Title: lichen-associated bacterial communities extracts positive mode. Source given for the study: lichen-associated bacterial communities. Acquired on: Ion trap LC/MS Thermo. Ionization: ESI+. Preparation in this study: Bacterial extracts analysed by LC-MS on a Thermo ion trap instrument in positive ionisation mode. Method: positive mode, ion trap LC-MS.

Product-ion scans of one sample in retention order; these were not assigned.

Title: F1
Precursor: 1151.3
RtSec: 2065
mass: [503.3,775.0,1151.4]
rel: [16,59,100]

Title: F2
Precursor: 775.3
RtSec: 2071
mass: [399.2,410.0,426.9,433.2,435.3,438.5,439.1,439.8,474.0,502.9,521.5,543.0,632.7,667.2,690.9,695.3,739.4,749.4,756.7,775.3]
rel: [100,5,5,9,5,25,7,6,10,13,13,5,4,4,20,6,4,10,9,10]

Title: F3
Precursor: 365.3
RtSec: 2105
mass: [125.8,229.1,239.5,240.4,252.0,262.1,282.3,292.5,300.6,302.2,303.1,307.1,320.5,321.2,335.6,345.0,346.2,347.2,361.9,365.3]
rel: [40,6,5,7,4,100,13,12,38,72,20,70,11,25,6,16,7,10,9,7]

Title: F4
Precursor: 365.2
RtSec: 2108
mass: [240.2,262.0,293.8,298.0,299.8,301.2,302.6,307.1,320.9,326.3,327.7,347.0]
rel: [6,64,14,5,5,22,100,37,12,9,5,11]

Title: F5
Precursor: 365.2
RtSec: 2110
mass: [125.9,240.2,262.1,273.1,300.0,301.1,302.5,307.2,320.9,338.4,341.6,345.0,346.4,349.3,353.6,365.4]
rel: [20,12,100,11,33,49,91,73,21,4,11,15,18,8,11,13]

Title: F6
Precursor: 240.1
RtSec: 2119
mass: [81.1,82.8,94.8,95.6,109.0,123.0,182.8,210.7,212.0,240.2]
rel: [3,3,11,3,6,4,70,3,3,100]

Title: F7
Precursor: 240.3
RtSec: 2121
mass: [82.8,95.1,109.1,123.1,181.7,182.8,221.9,240.2]
rel: [3,10,6,3,5,44,3,100]

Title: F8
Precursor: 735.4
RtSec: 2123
mass: [362.8,365.1,393.2,457.3,463.0,471.2,478.2,479.5,480.4,503.2,551.2,590.5,593.9,667.1,688.4,698.2,699.2,709.8,716.5,717.2,718.3,735.6]
rel: [9,93,81,16,10,8,44,8,8,5,10,5,5,8,7,5,9,7,17,14,10,100]

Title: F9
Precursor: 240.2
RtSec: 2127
mass: [71.0,81.1,95.0,96.7,109.0,123.0,181.9,182.9,240.2]
rel: [3,3,12,3,12,3,5,55,100]

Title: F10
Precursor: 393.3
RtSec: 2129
mass: [125.9,172.2,290.1,303.3,306.9,315.0,316.1,320.5,326.8,327.9,328.9,330.4,331.4,335.2,349.0,351.9,354.0,359.5,365.4,374.2,375.2,393.2]
rel: [18,12,100,12,11,16,10,9,11,10,9,65,15,57,10,9,9,11,9,10,25,23]

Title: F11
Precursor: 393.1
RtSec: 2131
mass: [125.9,268.3,269.4,288.8,290.0,290.8,320.4,322.3,327.8,329.1,329.8,330.5,331.6,335.2,337.0,347.5,348.9,350.0,351.7,356.4,364.1,368.1]
rel: [14,9,7,6,72,9,10,12,10,18,41,100,5,94,21,4,30,5,4,16,20,6]

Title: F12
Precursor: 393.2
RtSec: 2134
mass: [126.0,268.3,290.0,310.4,327.3,328.7,329.8,330.6,335.2,348.9,357.6,365.3,367.6,369.1,373.2,374.8,393.2]
rel: [15,19,100,7,31,39,58,65,39,9,8,28,11,33,10,9,33]

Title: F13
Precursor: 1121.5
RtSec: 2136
mass: [678.0,766.2,778.1,790.1,870.1,877.9,879.1,889.7,955.2,970.3,984.9,990.1,1098.4,1121.8]
rel: [8,8,14,10,14,12,6,11,5,18,15,100,19,21]

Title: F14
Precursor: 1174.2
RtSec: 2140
mass: [909.4,963.5,1018.6,1044.2,1137.7,1157.5]
rel: [100,31,24,39,32,18]

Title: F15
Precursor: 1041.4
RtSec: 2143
mass: [500.0,693.6,699.4,721.4,830.3,897.6,912.3,913.4,981.6,985.5,989.9,1041.6]
rel: [5,8,7,22,11,3,15,4,8,40,5,100]

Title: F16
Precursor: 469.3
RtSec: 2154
mass: [174.9,198.8,242.4,252.9,296.3,315.1,330.8,335.2,361.2,368.4,379.6,383.1,384.0,409.2,422.6,427.0,441.1,452.1,469.7]
rel: [6,9,6,5,5,14,5,5,8,4,8,100,17,5,5,12,4,5,8]

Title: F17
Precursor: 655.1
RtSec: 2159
mass: [339.1,371.7,373.5,374.9,377.6,378.5,379.3,380.2,419.7,459.0,535.4,622.1]
rel: [100,9,4,7,19,15,68,6,4,59,6,5]

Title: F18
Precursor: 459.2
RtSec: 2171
mass: [230.2,459.3]
rel: [100,21]

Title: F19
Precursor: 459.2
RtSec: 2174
mass: [230.1,255.0,268.6,329.3,377.2,413.3,431.5,436.1,441.2,459.4]
rel: [100,6,4,5,5,12,5,6,18,18]

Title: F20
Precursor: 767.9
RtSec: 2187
mass: [321.0,336.1,396.1,404.5,460.7,573.9,608.8,635.3,666.0,695.1,723.5,725.2,727.6,730.9,732.1,736.3,739.1,740.6,746.9,749.0,750.7,766.1]
rel: [52,70,33,42,42,63,43,56,88,44,50,32,81,45,70,100,35,92,64,61,72,42]

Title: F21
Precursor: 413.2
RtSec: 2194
mass: [132.9,237.1,240.9,258.9,285.1,288.9,293.1,307.3,315.3,325.1,329.3,340.7,341.6,353.4,355.2,369.1,371.1,381.3,385.2,395.1,398.1,413.2]
rel: [6,6,10,9,10,19,7,12,5,6,12,8,13,15,19,11,6,18,8,38,11,100]

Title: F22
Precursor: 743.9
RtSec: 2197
mass: [383.2,384.2,420.2,421.5,423.0,423.8,542.0,603.6,625.3,646.4]
rel: [100,9,18,7,25,12,7,4,4,6]

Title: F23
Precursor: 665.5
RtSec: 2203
mass: [544.3,645.9,654.3,665.6]
rel: [1,2,1,100]

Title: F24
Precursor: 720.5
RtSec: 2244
mass: [387.2,401.1,424.6,428.1,452.4,466.1,478.3,492.6,566.4,613.9,633.2,642.4,643.3,650.9,652.1,662.2,672.7,675.4,677.2,702.1,703.6,720.4]
rel: [3,2,2,3,4,19,7,1,3,2,2,2,3,3,3,3,2,3,18,2,2,100]

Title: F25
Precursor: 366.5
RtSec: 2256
mass: [174.9,203.9,215.2,221.7,239.1,240.2,256.3,263.4,273.0,295.0,320.9,322.3,332.1,337.2,339.0,342.5,348.0,349.2,350.0,350.6,351.5,366.3]
rel: [11,19,14,63,11,9,12,12,15,14,16,21,11,29,45,26,14,33,7,15,5,100]

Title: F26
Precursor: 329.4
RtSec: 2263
mass: [96.8,142.3,161.1,162.4,184.9,217.0,221.1,227.9,255.4,279.4,284.5,285.3,286.9,299.0,301.1,305.5,306.8,311.5,313.2,319.2,327.8,329.5]
rel: [12,7,6,8,4,15,3,3,27,14,11,7,25,7,37,6,12,8,4,20,11,100]

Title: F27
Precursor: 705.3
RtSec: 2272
mass: [322.8,353.1,377.9,420.3,450.9,455.5,475.9,507.1,526.8,532.2,537.5,607.5,617.0,630.1,647.5,654.2,659.2,676.2,685.8,686.5,687.3,705.4]
rel: [9,8,5,5,11,24,5,5,14,6,7,5,7,5,6,6,15,10,4,9,8,100]

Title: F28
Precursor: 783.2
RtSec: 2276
mass: [362.8,377.6,390.8,448.0,450.1,504.0,672.7,673.4,707.2,711.3,714.7,715.5,724.6,739.5,740.2,745.5,746.8,754.7,765.3,771.9,781.4,783.4]
rel: [19,18,14,18,14,21,41,27,12,21,44,61,26,96,41,29,32,28,59,13,24,100]

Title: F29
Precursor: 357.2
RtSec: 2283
mass: [134.6,149.1,180.9,186.8,188.9,193.0,201.0,203.1,207.0,214.9,217.2,220.9,229.0,235.1,243.2,247.0,249.0,261.1,275.0,293.3,321.2,339.2]
rel: [17,33,16,15,35,15,34,38,29,48,18,43,27,41,24,54,26,58,58,33,32,100]

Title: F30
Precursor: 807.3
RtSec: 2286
mass: [254.3,324.2,415.1,416.3,425.0,429.4,449.0,453.8,454.4,455.3,455.9,501.9,507.7,537.1,551.4,567.1,732.2,753.6,771.6,788.3,789.1,789.7]
rel: [48,96,92,44,35,35,20,33,15,95,90,35,29,11,23,34,63,24,100,87,90,46]

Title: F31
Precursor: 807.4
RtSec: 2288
mass: [379.4,415.2,426.6,430.9,432.1,433.2,443.2,453.2,454.6,455.7,519.1,573.0,623.6,747.8,770.7,771.5,788.1,789.7,790.4,798.1,803.1]
rel: [8,100,25,18,28,17,17,17,12,55,9,14,11,5,11,25,6,61,13,5,5]

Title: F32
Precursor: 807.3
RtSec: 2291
mass: [415.1,416.0,428.3,430.0,430.9,432.5,440.3,455.2,468.2,472.7,536.2,549.4,579.5,665.0,683.2,714.8,732.7,763.4,771.4,789.2,789.8,807.5]
rel: [49,19,13,6,32,63,7,79,25,11,10,8,13,6,18,6,36,13,100,52,23,91]

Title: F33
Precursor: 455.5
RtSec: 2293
mass: [171.8,197.0,218.9,228.4,240.1,257.9,271.3,279.1,315.2,343.1,373.2,377.5,384.0,394.7,406.3,409.2,419.5,427.2,434.5,435.8,437.2,455.5]
rel: [11,13,16,18,90,26,23,13,47,38,19,13,16,16,16,24,32,13,41,14,54,100]

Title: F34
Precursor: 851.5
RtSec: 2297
mass: [398.4,436.2,437.3,466.6,470.6,473.4,475.4,476.8,477.7,636.4,727.7,730.4,750.9,771.1,777.4,783.3,794.0,803.8,815.4,832.7,838.5,851.8]
rel: [19,23,72,21,13,10,10,41,81,15,12,10,13,9,14,17,12,17,33,21,15,100]

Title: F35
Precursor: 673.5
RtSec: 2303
mass: [542.4,560.4,586.5,643.4,655.2,673.5]
rel: [5,40,2,55,6,100]

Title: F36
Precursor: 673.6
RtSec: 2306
mass: [542.3,560.4,561.6,643.4,655.5,673.5]
rel: [3,35,3,49,2,100]

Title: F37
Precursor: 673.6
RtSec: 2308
mass: [542.0,560.4,643.4,655.7,673.5]
rel: [6,30,53,6,100]

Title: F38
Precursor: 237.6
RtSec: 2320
mass: [71.0,85.0,90.8,109.0,110.8,126.2,132.8,138.0,165.2,165.8,179.2,186.4,193.0,196.2,205.2,207.9,210.4,212.7,213.7,219.0,220.0,221.8]
rel: [13,20,16,24,18,9,9,6,9,17,10,10,16,7,37,39,21,28,34,100,62,35]

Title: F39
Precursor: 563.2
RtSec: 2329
mass: [168.9,184.8,251.3,253.0,271.1,314.1,369.1,370.0,379.2,380.2,455.1,456.0,477.2,478.1,544.4,563.3]
rel: [16,9,6,100,10,7,31,9,48,4,34,5,45,8,4,61]

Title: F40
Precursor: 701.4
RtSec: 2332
mass: [542.2,570.2,588.4,589.3,614.2,671.4,683.5,701.5]
rel: [2,5,31,2,3,35,5,100]

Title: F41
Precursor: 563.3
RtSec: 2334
mass: [253.1,271.0,333.3,369.1,379.0,380.0,455.1,456.0,477.1,478.3,563.3]
rel: [13,21,5,21,100,15,40,5,47,5,25]

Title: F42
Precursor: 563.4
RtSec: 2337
mass: [185.1,253.1,271.1,369.2,379.2,380.1,455.0,456.1,477.3,563.2]
rel: [6,5,15,20,100,10,41,11,12,70]

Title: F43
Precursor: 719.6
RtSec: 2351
mass: [551.6,575.6,579.1,611.9,641.4,643.2,644.5,646.2,668.7,675.5,680.8,683.5,719.5]
rel: [1,1,1,1,1,1,1,1,1,1,1,1,100]

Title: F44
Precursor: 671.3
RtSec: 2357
mass: [253.0,293.1,331.0,332.5,333.2,340.6,401.1,563.0,585.2,586.2,653.2,671.4]
rel: [26,16,15,5,100,10,48,27,23,9,6,95]

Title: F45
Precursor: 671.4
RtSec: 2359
mass: [253.0,293.1,333.1,400.4,401.2,563.3,585.1,635.2,671.3]
rel: [6,5,18,8,100,20,30,4,26]

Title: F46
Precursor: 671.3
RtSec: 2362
mass: [401.1,563.2,585.3,627.2,671.2]
rel: [100,14,16,4,27]

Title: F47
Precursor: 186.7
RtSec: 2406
mass: [106.2,114.9,128.2,129.1,132.3,135.7,142.6,145.4,146.8,148.0,153.7,159.4,163.1,163.9,169.1,173.2,176.6,180.6,181.5,182.6]
rel: [4,28,28,18,8,16,15,29,21,6,18,30,6,16,12,12,31,16,100,5]

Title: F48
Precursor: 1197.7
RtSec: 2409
mass: [1156.3,1198.0]
rel: [7,100]

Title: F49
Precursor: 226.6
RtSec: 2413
mass: [121.1,131.0,135.5,138.0,161.7,169.0,176.6,185.0,186.2,199.3,200.3,203.8,206.4,207.6,208.6,211.8,215.8,220.7,221.7,223.1,225.0,226.7]
rel: [2,3,4,2,4,8,3,2,3,5,4,8,2,9,5,7,2,30,4,5,4,100]

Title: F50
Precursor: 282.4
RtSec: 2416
mass: [174.0,174.6,183.3,198.7,202.1,213.1,215.3,230.0,230.6,232.5,240.3,247.2,251.0,252.2,254.0,254.9,255.7,256.7,259.6,264.9,279.8,280.7]
rel: [77,27,41,93,48,88,25,55,62,29,65,35,84,25,90,61,44,100,46,41,59,61]

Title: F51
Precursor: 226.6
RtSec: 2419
mass: [95.9,136.0,149.2,168.1,171.1,182.4,184.9,197.2,198.5,199.3,202.8,203.8,206.5,207.9,208.8,212.2,219.8,220.6,223.5,226.9]
rel: [4,3,4,2,2,19,2,11,17,22,19,6,16,14,41,7,15,9,3,100]

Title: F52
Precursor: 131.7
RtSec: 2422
mass: [90.1,113.9,124.7,128.1,131.8]
rel: [11,87,12,6,100]
